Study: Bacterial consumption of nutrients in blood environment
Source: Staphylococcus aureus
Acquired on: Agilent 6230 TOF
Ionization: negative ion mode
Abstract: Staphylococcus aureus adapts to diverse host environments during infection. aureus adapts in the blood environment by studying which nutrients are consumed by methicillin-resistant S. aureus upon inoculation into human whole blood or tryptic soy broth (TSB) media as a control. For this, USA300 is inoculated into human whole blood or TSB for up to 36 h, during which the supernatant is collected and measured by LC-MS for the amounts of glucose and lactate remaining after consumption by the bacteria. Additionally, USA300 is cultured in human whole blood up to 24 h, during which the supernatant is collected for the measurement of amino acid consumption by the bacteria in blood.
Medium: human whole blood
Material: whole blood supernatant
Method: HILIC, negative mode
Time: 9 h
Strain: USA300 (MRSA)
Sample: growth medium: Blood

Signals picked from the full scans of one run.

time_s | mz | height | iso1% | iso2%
224 | 282.977 | 1.7e4 | - | -
224 | 264.933 | 1.1e4 | - | -
224 | 369.121 | 9.7e3 | - | -
224 | 162.975 | 7.4e3 | - | -
225 | 172.831 | 2.5e4 | 15 | -
225 | 248.041 | 7.4e3 | - | -
225 | 317.029 | 6.9e3 | - | -
225 | 356.898 | 6.1e3 | - | -
226 | 170.832 | 3.0e4 | - | -
226 | 116.928 | 2.6e4 | - | -
226 | 171.055 | 2.5e4 | - | -
226 | 599.522 | 2.3e4 | - | -
226 | 92.927 | 1.6e4 | - | -
226 | 626.546 | 1.2e4 | - | -
226 | 255.037 | 7.8e3 | - | -
226 | 97.966 | 7.3e3 | - | -
226 | 243.040 | 6.3e3 | - | -
227 | 299.142 | 8.2e3 | - | -
227 | 171.832 | 6.9e3 | - | -
228 | 94.924 | 1.1e4 | - | -
228 | 169.833 | 1.0e4 | - | -
228 | 383.141 | 8.5e3 | - | -
228 | 193.938 | 7.6e3 | - | -
229 | 570.134 | 3.0e4 | 27 | -
229 | 240.935 | 1.0e4 | - | -
229 | 239.035 | 9.8e3 | - | -
229 | 571.133 | 9.1e3 | - | -
229 | 186.009 | 6.4e3 | - | -
229 | 209.936 | 6.2e3 | - | -
230 | 288.931 | 1.2e4 | - | -
230 | 275.924 | 7.4e3 | - | -
230 | 188.996 | 6.6e3 | - | -
230 | 400.911 | 6.5e3 | - | -
231 | 309.993 | 1.0e4 | - | -
231 | 296.976 | 7.6e3 | - | -
231 | 451.125 | 6.7e3 | - | -
231 | 225.030 | 6.0e3 | - | -
232 | 216.923 | 3.1e4 | - | -
232 | 241.940 | 2.8e4 | - | -
232 | 303.922 | 1.7e4 | - | -
